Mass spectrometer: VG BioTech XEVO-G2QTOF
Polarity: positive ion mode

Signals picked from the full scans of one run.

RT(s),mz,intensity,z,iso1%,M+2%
6,97.974,5.1e1,-,-,-
9,141.962,4.3e1,-,-,-
10,97.967,7.3e1,-,-,-
17,97.970,6.8e1,-,-,-
19,141.958,5.8e1,-,-,-
80,111.004,5.7e1,-,-,-
92,68.998,4.0e1,-,-,-
137,103.051,7.9e1,-,-,-
137,120.080,6.4e2,-,-,-
146,90.056,9.6e1,-,-,-
160,163.039,7.3e2,-,-,-
160,709.183,1.3e2,-,-,-
161,517.146,3.7e1,-,-,-
163,517.132,2.3e1,-,-,-
169,188.069,5.7e2,-,-,-
169,118.065,1.6e2,-,-,-
169,146.059,2.0e2,-,-,-
174,709.205,1.9e2,-,-,-
185,145.028,1.1e3,1,7,-
186,163.039,9.4e3,1,12,-
186,135.044,7.1e2,1,11,-
186,117.032,5.1e2,-,-,-
186,89.040,1.0e2,-,-,-
186,355.103,5.2e2,-,-,-
187,117.035,2.7e2,-,-,-
188,134.039,4.3e1,-,-,-
189,164.047,2.6e2,-,-,-
189,162.029,3.6e1,-,-,-
191,146.035,2.8e1,-,-,-
193,355.110,2.4e1,-,-,-
204,163.039,1.1e3,1,14,-
204,117.037,3.6e1,-,-,-
204,145.026,9.6e1,-,-,-
215,145.027,7.0e1,-,-,-
220,933.272,5.6e1,-,-,-
228,119.049,1.8e2,-,-,-
230,91.054,7.6e1,-,-,-
244,303.050,2.8e3,1,16,-
246,153.019,9.7e1,-,-,-
246,137.020,6.1e1,-,-,-
255,304.058,7.6e1,-,-,-
256,127.039,5.4e1,-,-,-
258,609.187,8.4e1,-,-,-
269,271.060,1.9e3,-,-,-
280,449.109,1.8e2,-,-,-
284,835.268,3.8e1,-,-,-
286,509.183,1.5e2,-,-,-
288,145.061,4.4e2,-,-,-
289,648.212,1.0e3,-,-,-
290,481.174,5.5e1,-,-,-
290,500.206,3.7e1,-,-,-
290,835.279,2.5e3,-,-,-
305,510.183,9.5e1,-,-,-
306,527.193,3.1e2,1,27,-
315,764.269,6.8e1,-,-,-
315,632.236,6.3e1,-,-,-
316,761.258,1.2e3,-,-,-
316,493.195,1.1e2,-,-,-
316,122.028,8.9e1,-,-,-
319,493.189,2.1e2,1,42,-
321,465.181,1.0e2,-,-,-
321,592.166,2.0e2,1,11,-
321,593.161,7.8e1,-,-,-
322,493.198,1.5e2,-,-,-
331,626.167,9.2e1,-,-,-
331,527.187,1.2e2,-,-,-
332,509.182,2.2e2,-,-,-
332,626.152,1.7e2,-,-,-
332,499.186,1.1e2,-,-,-
333,481.180,1.6e2,-,-,-
333,499.200,1.6e2,-,-,-
333,527.195,2.0e2,-,-,-
335,607.134,7.7e1,-,-,-
342,491.184,4.3e1,-,-,-
342,491.172,1.3e2,-,-,-
342,175.072,2.6e1,-,-,-
342,509.179,3.5e2,-,-,-
342,511.188,3.5e2,-,-,-
342,493.186,9.6e1,1,36,-
353,483.202,1.0e3,1,29,-
354,465.188,6.5e1,-,-,-
355,484.194,1.7e2,-,-,-
355,465.176,9.1e1,-,-,-
363,509.179,9.9e1,-,-,-
363,492.175,6.0e1,-,-,-
398,185.098,4.9e1,-,-,-
398,493.189,6.7e2,-,-,-
398,475.172,1.4e2,-,-,-
398,145.068,6.7e1,-,-,-
404,527.189,5.3e1,-,-,-
407,509.180,9.9e1,-,-,-
463,512.200,1.8e2,-,-,-
550,184.072,3.0e2,-,-,-
550,520.339,2.7e2,-,-,-
551,520.361,8.3e1,-,-,-
557,337.272,8.5e1,-,-,-
558,478.292,1.5e2,-,-,-
561,184.075,2.0e2,-,-,-
594,184.070,1.2e2,-,-,-
594,497.362,2.2e1,-,-,-
652,283.258,8.3e1,-,-,-
664,108.903,1.2e2,-,-,-
744,147.932,2.0e2,-,-,-
753,149.930,2.4e2,-,-,-
758,106.902,4.1e1,-,-,-
762,149.931,2.0e2,-,-,-
762,147.932,1.5e2,-,-,-
768,99.971,6.0e1,-,-,-
801,141.957,7.6e1,-,-,-
809,97.967,1.4e2,-,-,-
810,141.960,7.3e1,-,-,-
823,100.933,7.0e1,-,-,-
825,141.957,1.4e2,-,-,-
827,97.967,1.9e2,-,-,-
833,141.958,9.7e1,-,-,-
845,141.956,8.5e1,-,-,-
849,97.966,1.3e2,-,-,-
852,97.970,8.3e1,-,-,-
857,141.959,1.1e2,-,-,-
857,97.966,7.7e1,-,-,-
860,97.970,1.3e2,-,-,-
863,100.931,2.7e1,-,-,-
869,97.965,4.3e1,-,-,-
870,97.970,1.6e2,-,-,-
873,141.958,7.1e1,-,-,-
878,97.970,1.2e2,-,-,-
883,117.934,2.8e1,-,-,-
889,97.970,1.2e2,-,-,-
